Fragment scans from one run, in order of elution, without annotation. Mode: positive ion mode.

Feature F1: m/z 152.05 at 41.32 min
# mz;abundance
58.066;20
59.074;22
69.974;3
152.048;100

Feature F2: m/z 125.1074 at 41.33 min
# mz;abundance
69.925;5
111.021;25
111.118;5
125.108;100

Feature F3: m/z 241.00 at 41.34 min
# mz;abundance
50.986;2
207.075;2
213.993;24
223.978;10
232.004;17
241.004;100

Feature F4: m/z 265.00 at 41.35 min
# mz;abundance
223.977;39
241.988;100
242.013;3
256.003;27
265.004;80

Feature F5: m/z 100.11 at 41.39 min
# mz;abundance
55.055;7
59.061;100
60.045;6
83.086;17
100.113;5

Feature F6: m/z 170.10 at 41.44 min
# mz;abundance
72.045;44
83.086;6
89.072;100
170.097;73

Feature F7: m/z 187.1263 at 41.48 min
# mz;abundance
83.086;14
88.022;100
142.069;3
148.088;3
187.127;33

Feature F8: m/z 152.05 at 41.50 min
# mz;abundance
58.066;23
59.074;37
121.954;5
152.048;100

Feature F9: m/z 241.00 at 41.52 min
# mz;abundance
213.993;100
223.978;46
232.004;61

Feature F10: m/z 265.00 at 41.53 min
# mz;abundance
196.968;6
223.977;37
241.988;100
256.003;22

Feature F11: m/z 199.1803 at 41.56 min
# mz;abundance
67.078;2
69.071;16
74.097;100
83.086;3
100.076;23
111.118;20
174.083;3
186.221;3
199.181;22

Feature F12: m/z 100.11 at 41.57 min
# mz;abundance
55.055;5
59.061;100
60.046;4
83.086;11
100.113;3

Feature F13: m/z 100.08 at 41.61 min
# mz;abundance
55.055;7
59.061;100
60.045;5
83.086;16
100.076;45

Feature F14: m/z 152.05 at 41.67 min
# mz;abundance
55.055;7
58.066;27
59.074;37
152.048;100

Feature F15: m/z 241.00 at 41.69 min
# mz;abundance
58.926;3
69.997;3
213.993;23
223.977;5
232.004;16
241.004;100

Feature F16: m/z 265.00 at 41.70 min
# mz;abundance
223.977;34
241.988;100
256.003;27
265.004;75

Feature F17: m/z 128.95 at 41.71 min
# mz;abundance
55.055;5
57.022;4
58.002;4
62.983;21
79.868;5
108.897;6
128.954;100

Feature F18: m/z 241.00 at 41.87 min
# mz;abundance
66.097;3
85.980;4
213.993;24
223.976;5
232.003;20
241.004;100

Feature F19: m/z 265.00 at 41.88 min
# mz;abundance
223.977;42
241.988;100
256.004;26

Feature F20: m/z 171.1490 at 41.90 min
# mz;abundance
72.045;49
83.087;10
89.072;100
171.150;77

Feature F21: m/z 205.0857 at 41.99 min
# mz;abundance
57.071;24
65.277;3
69.688;4
93.354;4
103.148;4
108.180;4
116.053;17
149.024;100

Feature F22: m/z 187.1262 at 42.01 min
# mz;abundance
83.086;14
88.022;100
104.993;5
105.049;3
187.127;35

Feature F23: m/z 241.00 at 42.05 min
# mz;abundance
68.987;3
118.854;5
213.993;23
223.977;6
232.004;9
241.004;100

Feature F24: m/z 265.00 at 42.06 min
# mz;abundance
140.852;2
223.977;37
241.988;100
256.004;22
265.004;82

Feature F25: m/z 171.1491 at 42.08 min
# mz;abundance
72.045;58
83.086;12
89.072;100
171.150;99

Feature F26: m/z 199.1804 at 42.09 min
# mz;abundance
64.934;2
69.071;16
74.097;100
85.917;2
91.055;3
100.076;26
111.117;13
117.103;3
199.181;20

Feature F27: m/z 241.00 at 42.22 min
# mz;abundance
106.908;4
213.993;25
218.910;5
223.978;8
232.003;21
241.004;100

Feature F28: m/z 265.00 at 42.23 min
# mz;abundance
110.046;2
192.099;2
223.977;37
241.988;100
256.004;24
265.004;78

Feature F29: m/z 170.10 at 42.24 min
# mz;abundance
69.983;5
72.045;46
83.086;8
89.072;100
170.097;60

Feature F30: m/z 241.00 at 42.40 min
# mz;abundance
71.897;18
80.078;20
101.059;21
213.993;100
223.977;51
232.004;88

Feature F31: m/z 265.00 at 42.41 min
# mz;abundance
223.977;34
241.988;100
256.004;25
265.004;69

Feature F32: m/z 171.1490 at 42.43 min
# mz;abundance
72.045;50
83.087;6
89.072;100
171.150;72

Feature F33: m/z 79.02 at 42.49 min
# mz;abundance
51.053;2
61.012;16
62.019;4
62.991;3
63.999;79
79.022;100

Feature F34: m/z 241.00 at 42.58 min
# mz;abundance
170.069;24
213.993;100
223.978;38
232.003;33

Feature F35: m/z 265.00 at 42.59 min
# mz;abundance
210.130;2
223.977;39
241.988;100
256.004;30
265.004;77

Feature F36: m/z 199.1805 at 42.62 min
# mz;abundance
65.896;2
69.071;18
74.097;100
83.087;3
100.077;27
111.118;16
143.815;3
199.181;19

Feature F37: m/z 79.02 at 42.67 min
# mz;abundance
51.796;2
52.055;2
60.800;2
61.012;23
62.991;3
63.999;78
69.270;2
79.022;100

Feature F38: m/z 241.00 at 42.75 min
# mz;abundance
50.993;17
59.946;18
213.993;100
223.978;33
232.003;53

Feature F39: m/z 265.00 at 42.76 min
# mz;abundance
93.087;2
184.177;2
186.209;2
223.977;41
241.988;100
256.004;25
265.004;89

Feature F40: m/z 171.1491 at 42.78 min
# mz;abundance
72.045;47
83.086;15
85.041;2
89.072;100
171.150;76

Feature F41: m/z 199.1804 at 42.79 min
# mz;abundance
69.071;27
74.097;100
94.865;3
98.005;3
100.077;26
111.118;24
136.127;3
199.181;29

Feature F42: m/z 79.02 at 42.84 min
# mz;abundance
61.012;25
62.020;4
63.999;82
79.022;100

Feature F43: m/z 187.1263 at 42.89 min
# mz;abundance
83.086;14
88.022;100
187.127;44

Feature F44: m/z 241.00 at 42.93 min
# mz;abundance
168.875;17
213.993;100
219.828;19
232.004;76
235.936;17

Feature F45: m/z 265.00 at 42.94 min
# mz;abundance
196.967;3
223.978;36
239.220;3
241.988;100
256.003;30
265.004;79

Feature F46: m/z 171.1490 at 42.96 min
# mz;abundance
72.045;59
83.086;5
89.072;100
171.150;89

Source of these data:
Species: Flavobacterium_sp
Mass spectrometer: Q Exactive
Preparation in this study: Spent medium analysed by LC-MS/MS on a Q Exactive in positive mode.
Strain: URHB0058
Treatment: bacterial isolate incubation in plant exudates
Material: spent medium
Method: Q Exactive, positive mode, LC-MS/MS
Data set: Avena isolates exudates uptake
Tags: Avena, isolates, exudates, uptake
MassIVE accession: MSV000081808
